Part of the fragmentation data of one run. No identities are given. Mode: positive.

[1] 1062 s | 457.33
mz = 457.35; intensity = 100
mz = 457.23; intensity = 8
mz = 455.32; intensity = 11
mz = 455.29; intensity = 11
mz = 415.14; intensity = 7
mz = 390.03; intensity = 6
mz = 320.87; intensity = 7
mz = 313.31; intensity = 7
mz = 305.18; intensity = 7
mz = 60.78; intensity = 7

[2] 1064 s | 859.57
mz = 544.35; intensity = 8
mz = 443.30; intensity = 15
mz = 442.31; intensity = 27
mz = 441.29; intensity = 100
mz = 372.58; intensity = 10
mz = 321.17; intensity = 8
mz = 315.16; intensity = 14
mz = 265.96; intensity = 9
mz = 227.95; intensity = 8
mz = 201.05; intensity = 8

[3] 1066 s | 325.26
mz = 325.27; intensity = 100
mz = 323.15; intensity = 7
mz = 306.30; intensity = 7
mz = 258.02; intensity = 6
mz = 236.22; intensity = 6
mz = 156.07; intensity = 6
mz = 150.11; intensity = 7
mz = 123.12; intensity = 8
mz = 116.97; intensity = 7
mz = 48.40; intensity = 7

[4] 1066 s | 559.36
mz = 559.38; intensity = 100
mz = 559.13; intensity = 13
mz = 558.96; intensity = 7
mz = 488.36; intensity = 8
mz = 448.22; intensity = 8
mz = 446.05; intensity = 10
mz = 409.01; intensity = 10
mz = 213.05; intensity = 7
mz = 197.15; intensity = 8
mz = 196.90; intensity = 8

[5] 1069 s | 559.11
mz = 559.38; intensity = 88
mz = 559.13; intensity = 100
mz = 557.44; intensity = 12
mz = 556.34; intensity = 10
mz = 555.87; intensity = 19
mz = 518.32; intensity = 13
mz = 514.91; intensity = 11
mz = 325.27; intensity = 9
mz = 251.18; intensity = 11
mz = 195.12; intensity = 10

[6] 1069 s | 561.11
mz = 561.39; intensity = 14
mz = 561.13; intensity = 34
mz = 559.38; intensity = 55
mz = 559.13; intensity = 100
mz = 537.52; intensity = 10
mz = 517.39; intensity = 9
mz = 339.49; intensity = 9
mz = 282.30; intensity = 9
mz = 235.09; intensity = 8
mz = 132.98; intensity = 9

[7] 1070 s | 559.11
mz = 559.38; intensity = 25
mz = 559.13; intensity = 100
mz = 556.38; intensity = 6
mz = 534.98; intensity = 5
mz = 533.15; intensity = 5
mz = 527.46; intensity = 6
mz = 351.81; intensity = 5
mz = 228.59; intensity = 4
mz = 217.11; intensity = 5
mz = 151.14; intensity = 5

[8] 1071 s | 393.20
mz = 393.21; intensity = 100
mz = 391.27; intensity = 9
mz = 368.80; intensity = 11
mz = 354.00; intensity = 9
mz = 331.96; intensity = 10
mz = 210.20; intensity = 9
mz = 193.08; intensity = 10
mz = 153.60; intensity = 8
mz = 153.48; intensity = 8
mz = 123.03; intensity = 8

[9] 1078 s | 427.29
mz = 427.30; intensity = 100
mz = 424.27; intensity = 9
mz = 277.14; intensity = 11
mz = 266.15; intensity = 9
mz = 226.95; intensity = 25
mz = 210.12; intensity = 10
mz = 203.06; intensity = 9
mz = 184.16; intensity = 12
mz = 167.03; intensity = 14
mz = 163.12; intensity = 9

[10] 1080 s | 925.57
mz = 925.60; intensity = 30
mz = 924.01; intensity = 15
mz = 923.03; intensity = 17
mz = 923.00; intensity = 19
mz = 922.01; intensity = 100
mz = 790.03; intensity = 15
mz = 445.38; intensity = 12
mz = 362.94; intensity = 13
mz = 300.97; intensity = 14
mz = 226.94; intensity = 14

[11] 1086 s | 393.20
mz = 393.21; intensity = 100
mz = 391.28; intensity = 15
mz = 391.22; intensity = 9
mz = 388.07; intensity = 9
mz = 313.17; intensity = 13
mz = 258.93; intensity = 15
mz = 184.99; intensity = 10
mz = 138.03; intensity = 9
mz = 105.75; intensity = 10
mz = 56.21; intensity = 10

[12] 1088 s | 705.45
mz = 705.47; intensity = 100
mz = 578.03; intensity = 10
mz = 367.30; intensity = 11
mz = 351.15; intensity = 10
mz = 301.21; intensity = 18
mz = 295.02; intensity = 11
mz = 292.11; intensity = 10
mz = 267.00; intensity = 10
mz = 237.14; intensity = 10
mz = 53.24; intensity = 11

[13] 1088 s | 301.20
mz = 301.21; intensity = 100
mz = 301.14; intensity = 10
mz = 292.53; intensity = 6
mz = 285.19; intensity = 5
mz = 283.18; intensity = 5
mz = 257.24; intensity = 7
mz = 221.24; intensity = 5
mz = 206.98; intensity = 5
mz = 184.88; intensity = 4
mz = 134.99; intensity = 5

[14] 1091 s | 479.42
mz = 479.44; intensity = 100
mz = 462.43; intensity = 25
mz = 461.43; intensity = 41
mz = 442.30; intensity = 13
mz = 441.30; intensity = 68
mz = 422.36; intensity = 15
mz = 421.35; intensity = 23
mz = 355.27; intensity = 25
mz = 321.32; intensity = 23
mz = 267.17; intensity = 14

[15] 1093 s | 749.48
mz = 749.50; intensity = 100
mz = 688.42; intensity = 9
mz = 604.54; intensity = 11
mz = 552.34; intensity = 9
mz = 466.77; intensity = 10
mz = 377.20; intensity = 10
mz = 306.99; intensity = 9
mz = 194.14; intensity = 11
mz = 137.14; intensity = 10
mz = 136.12; intensity = 9

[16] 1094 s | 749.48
mz = 749.64; intensity = 6
mz = 749.59; intensity = 6
mz = 749.50; intensity = 100
mz = 605.56; intensity = 5
mz = 604.52; intensity = 6
mz = 441.30; intensity = 9
mz = 426.30; intensity = 6
mz = 320.26; intensity = 8
mz = 282.19; intensity = 6
mz = 221.04; intensity = 6

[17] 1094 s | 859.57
mz = 443.30; intensity = 13
mz = 442.30; intensity = 32
mz = 441.30; intensity = 100
mz = 378.78; intensity = 7
mz = 362.93; intensity = 8
mz = 265.99; intensity = 7
mz = 265.96; intensity = 7
mz = 265.00; intensity = 7
mz = 226.95; intensity = 9
mz = 197.98; intensity = 7

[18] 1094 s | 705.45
mz = 705.47; intensity = 100
mz = 685.74; intensity = 11
mz = 556.35; intensity = 11
mz = 496.37; intensity = 11
mz = 474.37; intensity = 19
mz = 416.47; intensity = 11
mz = 396.27; intensity = 11
mz = 235.66; intensity = 11
mz = 181.95; intensity = 12
mz = 113.09; intensity = 11

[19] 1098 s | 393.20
mz = 393.21; intensity = 100
mz = 391.34; intensity = 8
mz = 391.24; intensity = 7
mz = 364.55; intensity = 8
mz = 266.18; intensity = 7
mz = 259.90; intensity = 7
mz = 222.91; intensity = 8
mz = 209.24; intensity = 9
mz = 195.14; intensity = 10
mz = 94.94; intensity = 7

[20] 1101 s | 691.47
mz = 691.49; intensity = 100
mz = 689.56; intensity = 11
mz = 689.51; intensity = 23
mz = 688.94; intensity = 9
mz = 604.98; intensity = 10
mz = 551.50; intensity = 13
mz = 499.38; intensity = 9
mz = 496.34; intensity = 9
mz = 442.31; intensity = 9
mz = 327.91; intensity = 10

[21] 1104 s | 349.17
mz = 349.24; intensity = 6
mz = 349.18; intensity = 100
mz = 299.19; intensity = 5
mz = 279.15; intensity = 5
mz = 243.85; intensity = 5
mz = 191.05; intensity = 5
mz = 165.02; intensity = 5
mz = 161.13; intensity = 6
mz = 51.52; intensity = 5
mz = 49.72; intensity = 5

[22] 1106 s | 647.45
mz = 647.47; intensity = 100
mz = 645.52; intensity = 21
mz = 645.50; intensity = 10
mz = 645.49; intensity = 21
mz = 645.33; intensity = 11
mz = 644.52; intensity = 18
mz = 368.38; intensity = 10
mz = 217.10; intensity = 13
mz = 204.98; intensity = 10
mz = 173.07; intensity = 12

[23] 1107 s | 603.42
mz = 603.45; intensity = 100
mz = 603.33; intensity = 7
mz = 603.18; intensity = 6
mz = 601.46; intensity = 14
mz = 455.27; intensity = 10
mz = 401.93; intensity = 7
mz = 324.34; intensity = 10
mz = 175.88; intensity = 7
mz = 173.08; intensity = 11
mz = 70.35; intensity = 7

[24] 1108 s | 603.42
mz = 603.44; intensity = 100
mz = 601.52; intensity = 9
mz = 601.47; intensity = 10
mz = 601.36; intensity = 8
mz = 538.25; intensity = 8
mz = 436.05; intensity = 8
mz = 306.01; intensity = 7
mz = 174.08; intensity = 8
mz = 173.08; intensity = 13
mz = 75.31; intensity = 8

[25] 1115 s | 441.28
mz = 441.30; intensity = 100
mz = 439.41; intensity = 8
mz = 433.08; intensity = 8
mz = 385.25; intensity = 7
mz = 353.12; intensity = 6
mz = 327.21; intensity = 6
mz = 317.28; intensity = 7
mz = 308.12; intensity = 7
mz = 296.56; intensity = 6
mz = 120.94; intensity = 6

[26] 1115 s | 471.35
mz = 471.36; intensity = 100
mz = 469.36; intensity = 8
mz = 469.29; intensity = 18
mz = 469.26; intensity = 5
mz = 399.00; intensity = 5
mz = 387.95; intensity = 5
mz = 294.21; intensity = 6
mz = 265.96; intensity = 12
mz = 135.89; intensity = 5
mz = 135.11; intensity = 9

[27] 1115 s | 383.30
mz = 383.31; intensity = 100
mz = 383.24; intensity = 6
mz = 380.28; intensity = 5
mz = 318.25; intensity = 6
mz = 270.95; intensity = 7
mz = 204.45; intensity = 7
mz = 164.73; intensity = 6
mz = 153.04; intensity = 5
mz = 144.50; intensity = 6
mz = 101.91; intensity = 6

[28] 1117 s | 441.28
mz = 441.30; intensity = 100
mz = 439.42; intensity = 8
mz = 439.36; intensity = 9
mz = 422.96; intensity = 6
mz = 379.08; intensity = 7
mz = 354.87; intensity = 7
mz = 281.11; intensity = 6
mz = 269.88; intensity = 8
mz = 235.63; intensity = 8
mz = 200.02; intensity = 6

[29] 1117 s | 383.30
mz = 383.38; intensity = 6
mz = 383.31; intensity = 100
mz = 383.13; intensity = 6
mz = 371.54; intensity = 8
mz = 311.91; intensity = 6
mz = 284.88; intensity = 6
mz = 207.13; intensity = 6
mz = 189.80; intensity = 6
mz = 104.85; intensity = 6
mz = 54.67; intensity = 5

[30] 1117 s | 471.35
mz = 471.37; intensity = 100
mz = 469.31; intensity = 20
mz = 449.88; intensity = 10
mz = 338.06; intensity = 7
mz = 337.13; intensity = 8
mz = 265.96; intensity = 9
mz = 248.62; intensity = 7
mz = 199.06; intensity = 7
mz = 184.88; intensity = 7
mz = 135.03; intensity = 7

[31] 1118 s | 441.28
mz = 441.30; intensity = 100
mz = 439.77; intensity = 10
mz = 439.36; intensity = 14
mz = 439.25; intensity = 9
mz = 421.36; intensity = 8
mz = 397.67; intensity = 9
mz = 376.39; intensity = 8
mz = 315.91; intensity = 8
mz = 297.82; intensity = 8
mz = 187.14; intensity = 9

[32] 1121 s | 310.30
mz = 310.31; intensity = 100
mz = 310.13; intensity = 10
mz = 308.20; intensity = 9
mz = 308.16; intensity = 8
mz = 293.28; intensity = 23
mz = 275.28; intensity = 14
mz = 198.19; intensity = 9
mz = 163.15; intensity = 9
mz = 142.12; intensity = 12
mz = 135.11; intensity = 14

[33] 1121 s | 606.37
mz = 606.39; intensity = 100
mz = 606.05; intensity = 18
mz = 604.43; intensity = 24
mz = 604.39; intensity = 19
mz = 603.49; intensity = 15
mz = 603.41; intensity = 37
mz = 508.54; intensity = 22
mz = 173.08; intensity = 31
mz = 121.69; intensity = 15
mz = 45.70; intensity = 15

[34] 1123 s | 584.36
mz = 584.38; intensity = 100
mz = 582.53; intensity = 12
mz = 582.40; intensity = 15
mz = 568.39; intensity = 8
mz = 542.14; intensity = 11
mz = 357.14; intensity = 8
mz = 301.21; intensity = 10
mz = 282.89; intensity = 8
mz = 215.14; intensity = 9
mz = 117.07; intensity = 8

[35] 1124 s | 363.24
mz = 363.25; intensity = 100
mz = 361.33; intensity = 12
mz = 361.20; intensity = 12
mz = 361.17; intensity = 12
mz = 265.15; intensity = 13
mz = 252.14; intensity = 12
mz = 251.12; intensity = 23
mz = 226.95; intensity = 14
mz = 158.96; intensity = 15
mz = 149.02; intensity = 13

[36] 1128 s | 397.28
mz = 397.29; intensity = 100
mz = 395.22; intensity = 8
mz = 394.23; intensity = 13
mz = 357.14; intensity = 8
mz = 299.17; intensity = 7
mz = 285.13; intensity = 7
mz = 265.10; intensity = 8
mz = 146.81; intensity = 8
mz = 125.13; intensity = 8
mz = 116.07; intensity = 7

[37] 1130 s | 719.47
mz = 719.49; intensity = 100
mz = 717.47; intensity = 12
mz = 716.88; intensity = 14
mz = 715.56; intensity = 18
mz = 715.47; intensity = 12
mz = 599.60; intensity = 15
mz = 578.51; intensity = 14
mz = 577.51; intensity = 27
mz = 272.19; intensity = 13
mz = 231.87; intensity = 12

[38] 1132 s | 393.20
mz = 393.29; intensity = 11
mz = 393.26; intensity = 10
mz = 393.21; intensity = 100
mz = 377.86; intensity = 8
mz = 316.50; intensity = 9
mz = 291.18; intensity = 9
mz = 282.70; intensity = 9
mz = 261.68; intensity = 12
mz = 121.10; intensity = 10
mz = 73.67; intensity = 9

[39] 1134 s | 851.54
mz = 851.57; intensity = 100
mz = 849.60; intensity = 14
mz = 807.99; intensity = 12
mz = 759.99; intensity = 11
mz = 749.52; intensity = 14
mz = 602.79; intensity = 11
mz = 436.63; intensity = 12
mz = 411.89; intensity = 11
mz = 407.19; intensity = 12
mz = 356.07; intensity = 13

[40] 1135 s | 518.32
mz = 518.34; intensity = 100
mz = 516.35; intensity = 9
mz = 515.86; intensity = 6
mz = 515.39; intensity = 7
mz = 515.36; intensity = 10
mz = 515.27; intensity = 8
mz = 478.29; intensity = 6
mz = 395.73; intensity = 6
mz = 335.38; intensity = 6
mz = 276.16; intensity = 7

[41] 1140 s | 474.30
mz = 474.32; intensity = 100
mz = 472.34; intensity = 12
mz = 471.34; intensity = 32
mz = 463.34; intensity = 9
mz = 358.31; intensity = 8
mz = 268.97; intensity = 11
mz = 236.99; intensity = 11
mz = 229.04; intensity = 12
mz = 222.35; intensity = 9
mz = 61.94; intensity = 12

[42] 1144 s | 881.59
mz = 881.85; intensity = 10
mz = 881.62; intensity = 100
mz = 643.51; intensity = 8
mz = 603.55; intensity = 7
mz = 455.31; intensity = 11
mz = 321.20; intensity = 8
mz = 260.95; intensity = 7
mz = 244.17; intensity = 8
mz = 217.10; intensity = 15
mz = 122.00; intensity = 9

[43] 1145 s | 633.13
mz = 633.43; intensity = 6
mz = 633.15; intensity = 100
mz = 631.60; intensity = 4
mz = 631.44; intensity = 17
mz = 629.58; intensity = 4
mz = 585.47; intensity = 7
mz = 355.07; intensity = 4
mz = 279.25; intensity = 5
mz = 266.18; intensity = 4
mz = 226.04; intensity = 4

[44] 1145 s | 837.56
mz = 837.58; intensity = 100
mz = 777.72; intensity = 11
mz = 558.84; intensity = 11
mz = 421.36; intensity = 10
mz = 409.24; intensity = 10
mz = 387.24; intensity = 10
mz = 355.07; intensity = 10
mz = 295.13; intensity = 12
mz = 265.96; intensity = 10
mz = 77.18; intensity = 13

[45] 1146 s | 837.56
mz = 837.72; intensity = 11
mz = 837.59; intensity = 100
mz = 612.88; intensity = 9
mz = 546.92; intensity = 9
mz = 422.19; intensity = 10
mz = 409.23; intensity = 13
mz = 339.97; intensity = 12
mz = 286.52; intensity = 11
mz = 216.92; intensity = 10
mz = 173.08; intensity = 21

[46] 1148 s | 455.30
mz = 455.31; intensity = 100
mz = 448.55; intensity = 5
mz = 448.36; intensity = 5
mz = 435.38; intensity = 5
mz = 278.26; intensity = 5
mz = 201.17; intensity = 5
mz = 175.02; intensity = 5
mz = 128.15; intensity = 6
mz = 120.24; intensity = 5
mz = 70.20; intensity = 5

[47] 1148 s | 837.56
mz = 837.58; intensity = 100
mz = 754.92; intensity = 12
mz = 729.52; intensity = 11
mz = 692.37; intensity = 11
mz = 522.88; intensity = 11
mz = 409.23; intensity = 18
mz = 361.11; intensity = 13
mz = 307.16; intensity = 11
mz = 226.95; intensity = 20
mz = 192.94; intensity = 11

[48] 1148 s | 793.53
mz = 793.57; intensity = 100
mz = 791.68; intensity = 15
mz = 789.52; intensity = 13
mz = 456.32; intensity = 12
mz = 455.32; intensity = 11
mz = 273.20; intensity = 12
mz = 232.98; intensity = 19
mz = 215.14; intensity = 12
mz = 198.97; intensity = 11
mz = 197.98; intensity = 11

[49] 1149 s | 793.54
mz = 793.56; intensity = 100
mz = 791.49; intensity = 13
mz = 790.51; intensity = 10
mz = 624.11; intensity = 9
mz = 616.51; intensity = 11
mz = 378.30; intensity = 9
mz = 375.33; intensity = 9
mz = 336.18; intensity = 8
mz = 226.27; intensity = 11
mz = 129.89; intensity = 10

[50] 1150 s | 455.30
mz = 455.32; intensity = 100
mz = 453.23; intensity = 8
mz = 384.74; intensity = 6
mz = 373.34; intensity = 5
mz = 368.26; intensity = 7
mz = 287.00; intensity = 6
mz = 283.44; intensity = 5
mz = 228.49; intensity = 5
mz = 178.13; intensity = 5
mz = 46.60; intensity = 5

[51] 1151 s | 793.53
mz = 793.67; intensity = 12
mz = 793.57; intensity = 100
mz = 791.71; intensity = 11
mz = 791.50; intensity = 14
mz = 779.73; intensity = 9
mz = 595.48; intensity = 11
mz = 410.24; intensity = 9
mz = 365.13; intensity = 9
mz = 203.17; intensity = 9
mz = 181.95; intensity = 10

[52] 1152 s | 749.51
mz = 749.53; intensity = 100
mz = 746.56; intensity = 10
mz = 745.71; intensity = 8
mz = 717.59; intensity = 9
mz = 457.28; intensity = 9
mz = 455.31; intensity = 10
mz = 426.07; intensity = 8
mz = 215.49; intensity = 9
mz = 184.93; intensity = 8
mz = 182.94; intensity = 10

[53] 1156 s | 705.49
mz = 705.51; intensity = 100
mz = 701.63; intensity = 11
mz = 689.54; intensity = 10
mz = 474.39; intensity = 16
mz = 469.32; intensity = 15
mz = 468.32; intensity = 15
mz = 455.36; intensity = 10
mz = 421.10; intensity = 10
mz = 339.77; intensity = 10
mz = 70.93; intensity = 10

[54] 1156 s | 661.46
mz = 661.49; intensity = 100
mz = 661.36; intensity = 9
mz = 661.20; intensity = 11
mz = 659.61; intensity = 11
mz = 659.50; intensity = 10
mz = 379.18; intensity = 9
mz = 356.24; intensity = 10
mz = 331.23; intensity = 9
mz = 217.12; intensity = 9
mz = 143.72; intensity = 10

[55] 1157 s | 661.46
mz = 661.48; intensity = 100
mz = 659.53; intensity = 9
mz = 659.48; intensity = 8
mz = 658.10; intensity = 11
mz = 591.50; intensity = 11
mz = 383.15; intensity = 8
mz = 275.23; intensity = 8
mz = 273.69; intensity = 13
mz = 217.11; intensity = 10
mz = 186.13; intensity = 9

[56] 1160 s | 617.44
mz = 617.46; intensity = 100
mz = 615.55; intensity = 11
mz = 615.49; intensity = 12
mz = 615.45; intensity = 15
mz = 614.87; intensity = 9
mz = 614.40; intensity = 5
mz = 521.74; intensity = 5
mz = 361.35; intensity = 5
mz = 214.97; intensity = 6
mz = 190.75; intensity = 7

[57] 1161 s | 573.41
mz = 573.52; intensity = 12
mz = 573.43; intensity = 100
mz = 571.50; intensity = 11
mz = 571.21; intensity = 14
mz = 570.97; intensity = 12
mz = 570.42; intensity = 11
mz = 481.85; intensity = 13
mz = 457.34; intensity = 11
mz = 437.25; intensity = 11
mz = 173.08; intensity = 12

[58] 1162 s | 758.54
mz = 758.56; intensity = 87
mz = 755.70; intensity = 9
mz = 591.50; intensity = 9
mz = 507.28; intensity = 9
mz = 455.30; intensity = 10
mz = 185.07; intensity = 9
mz = 184.07; intensity = 100
mz = 149.10; intensity = 8
mz = 128.15; intensity = 9
mz = 125.00; intensity = 15

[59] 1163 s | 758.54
mz = 758.58; intensity = 40
mz = 756.99; intensity = 9
mz = 756.72; intensity = 7
mz = 615.50; intensity = 10
mz = 377.74; intensity = 9
mz = 253.85; intensity = 8
mz = 184.07; intensity = 100
mz = 140.97; intensity = 8
mz = 91.13; intensity = 7
mz = 82.29; intensity = 8

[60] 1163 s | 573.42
mz = 573.43; intensity = 100
mz = 571.51; intensity = 12
mz = 532.71; intensity = 8
mz = 427.84; intensity = 8
mz = 425.21; intensity = 9
mz = 385.29; intensity = 8
mz = 321.20; intensity = 7
mz = 292.20; intensity = 7
mz = 152.01; intensity = 8
mz = 107.97; intensity = 8

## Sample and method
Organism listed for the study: Microbial and fungal isolates from lichen
Acquired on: maXis
Material: agar culture extract
Data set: Lichen isolates
